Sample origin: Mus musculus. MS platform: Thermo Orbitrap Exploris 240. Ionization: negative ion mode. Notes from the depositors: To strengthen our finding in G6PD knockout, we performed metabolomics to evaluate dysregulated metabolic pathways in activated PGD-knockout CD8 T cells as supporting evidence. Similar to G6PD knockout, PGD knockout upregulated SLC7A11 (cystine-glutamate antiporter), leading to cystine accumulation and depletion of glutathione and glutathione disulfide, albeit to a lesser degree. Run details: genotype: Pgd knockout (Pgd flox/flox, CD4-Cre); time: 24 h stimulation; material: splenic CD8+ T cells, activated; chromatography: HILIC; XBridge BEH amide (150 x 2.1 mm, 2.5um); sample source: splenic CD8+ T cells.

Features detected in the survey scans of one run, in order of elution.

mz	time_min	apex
259.119	9.35	5.1e4
277.129	9.35	4.7e4
177.077	9.35	4.7e4
94.981	9.37	5.9e5
179.038	9.37	8.2e4
165.019	9.37	4.8e4
333.156	9.37	3.5e4
238.877	9.37	3.5e4
123.902	9.39	7.5e5
170.833	9.39	2.3e5
168.836	9.39	1.4e5
172.830	9.39	8.0e4
256.059	9.39	6.1e4
187.038	9.39	5.4e4
148.044	9.42	7.7e5
132.030	9.44	4.4e5
342.095	9.46	4.4e4
228.932	9.46	4.0e4
134.866	9.48	5.8e5
132.868	9.48	5.5e5
125.900	9.48	4.9e5
196.994	9.51	6.3e4
99.006	9.53	1.5e5
172.958	9.53	1.4e5
188.939	9.53	1.1e5
204.971	9.53	6.3e4
204.913	9.53	4.0e4
236.879	9.53	4.0e4
181.009	9.57	5.3e4
188.036	9.59	6.2e4
230.047	9.61	1.0e5
299.068	9.61	6.2e4
176.984	9.61	3.4e4
112.986	9.70	3.5e5
247.843	9.70	8.3e4
245.845	9.70	7.9e4
87.020	9.70	3.8e4
103.957	9.72	7.7e4
344.046	9.72	3.7e4
134.865	9.74	4.5e5
349.124	9.74	8.1e4
261.902	9.76	4.8e4
123.902	9.78	6.6e5
301.042	9.78	2.2e5
136.863	9.78	1.4e5
452.066	9.80	5.9e4
263.899	9.81	6.1e4
123.902	9.83	7.1e5
112.986	9.83	3.6e5
227.690	9.83	8.6e4
337.019	9.83	4.9e4
216.062	9.83	4.0e4
156.912	9.85	3.6e4
488.042	9.85	3.3e4
71.014	9.89	3.1e5
685.201	9.89	2.0e5
99.045	9.91	8.0e4
481.105	9.91	4.1e4
182.032	9.91	3.8e4
234.976	9.93	1.9e5
199.170	9.93	1.4e5
236.971	9.93	6.8e4
91.031	9.93	4.7e4
136.863	9.95	1.4e5
244.965	9.95	1.1e5
176.093	9.95	4.8e4
240.970	9.96	2.8e5
361.061	9.96	4.8e4
119.035	9.98	3.8e5
227.692	9.98	2.0e5
509.146	9.98	1.2e5
216.968	9.98	9.1e4
128.042	9.98	8.1e4
227.932	9.98	6.3e4
211.042	9.98	4.4e4
202.987	9.98	4.3e4
226.012	9.98	4.1e4
202.026	9.98	4.0e4
408.089	9.98	3.7e4
145.051	9.98	3.6e4
196.023	9.98	3.4e4
202.079	10.00	2.4e5
128.040	10.00	1.5e5
225.934	10.00	1.3e5
308.087	10.00	1.2e5
128.023	10.00	4.7e4
128.045	10.00	4.6e4
113.024	10.02	2.6e5
641.091	10.02	6.6e4
286.025	10.02	5.4e4
610.148	10.02	5.3e4
311.107	10.02	5.1e4
597.084	10.02	4.7e4
732.134	10.02	3.5e4
430.083	10.04	5.4e5
242.966	10.04	1.6e5
227.694	10.04	1.3e5
424.066	10.04	7.4e4
308.114	10.04	6.0e4
575.092	10.04	4.0e4
676.697	10.04	3.3e4
210.038	10.06	5.3e5
101.024	10.06	3.0e5
295.034	10.06	2.2e5
581.109	10.06	1.6e5
446.057	10.06	1.1e5
309.097	10.06	8.6e4
459.122	10.06	4.7e4
128.033	10.08	6.2e5
227.961	10.08	2.6e5
129.032	10.08	1.9e5
77.025	10.08	4.8e4
482.115	10.08	3.6e4
128.039	10.11	5.2e5
128.040	10.11	1.1e5
347.033	10.11	4.1e4
233.155	10.11	3.9e4
89.027	10.11	3.9e4
128.031	10.13	2.0e5
213.013	10.13	1.1e5
308.108	10.13	1.1e5
239.077	10.13	8.3e4
241.217	10.13	5.2e4
518.130	10.13	3.3e4
119.035	10.15	4.0e5
112.986	10.15	3.6e5
222.038	10.15	8.3e4
330.081	10.15	7.9e4
308.083	10.15	5.7e4
577.081	10.15	3.2e4
217.003	10.18	6.7e5
143.035	10.18	3.2e5
331.091	10.18	7.5e4
426.055	10.18	5.7e4
146.046	10.20	2.8e5
275.032	10.20	2.5e5
149.046	10.20	1.2e5
314.946	10.20	8.0e4
359.118	10.20	6.9e4
261.059	10.20	6.4e4
203.023	10.20	4.5e4
328.107	10.20	3.8e4
71.014	10.23	7.1e5
217.030	10.23	6.3e5
113.025	10.23	5.7e5
366.108	10.23	5.5e5
201.026	10.23	3.7e5
242.052	10.23	3.4e5
360.128	10.23	1.0e5
156.991	10.23	9.2e4
174.992	10.23	8.2e4
142.020	10.23	8.1e4
115.004	10.23	5.0e4
101.024	10.25	5.8e5
131.035	10.25	1.8e5
153.017	10.25	1.7e5
216.036	10.25	1.1e5
262.070	10.25	7.4e4
326.110	10.25	5.2e4
202.048	10.25	4.0e4
143.035	10.28	4.6e5
161.046	10.28	4.3e5
116.072	10.31	4.5e5
193.035	10.31	8.2e4
327.063	10.31	4.4e4
304.071	10.34	4.3e5
134.865	10.34	4.1e5
206.011	10.34	1.7e5
136.863	10.34	9.9e4
283.030	10.34	6.5e4
144.030	10.34	4.6e4
218.010	10.34	3.8e4
181.966	10.34	3.4e4
333.092	10.39	3.0e5
129.020	10.39	7.3e4
338.110	10.39	6.8e4
289.102	10.39	3.7e4
94.981	10.41	4.9e5
158.046	10.41	3.3e5
105.019	10.41	3.2e5
376.073	10.41	5.4e4
223.046	10.41	5.2e4
199.969	10.43	5.0e5
312.094	10.43	4.7e5
102.020	10.43	3.3e5
99.006	10.43	1.8e5
279.027	10.43	8.4e4
320.080	10.43	6.1e4
245.845	10.43	5.8e4
310.997	10.43	5.1e4
293.069	10.43	4.0e4
442.111	10.43	3.9e4
135.030	10.46	4.6e5
111.020	10.46	2.0e5
124.004	10.46	4.3e4
199.098	10.46	4.1e4
187.072	10.46	3.8e4
132.034	10.46	3.5e4
143.916	10.46	3.3e4
116.035	10.48	7.3e4
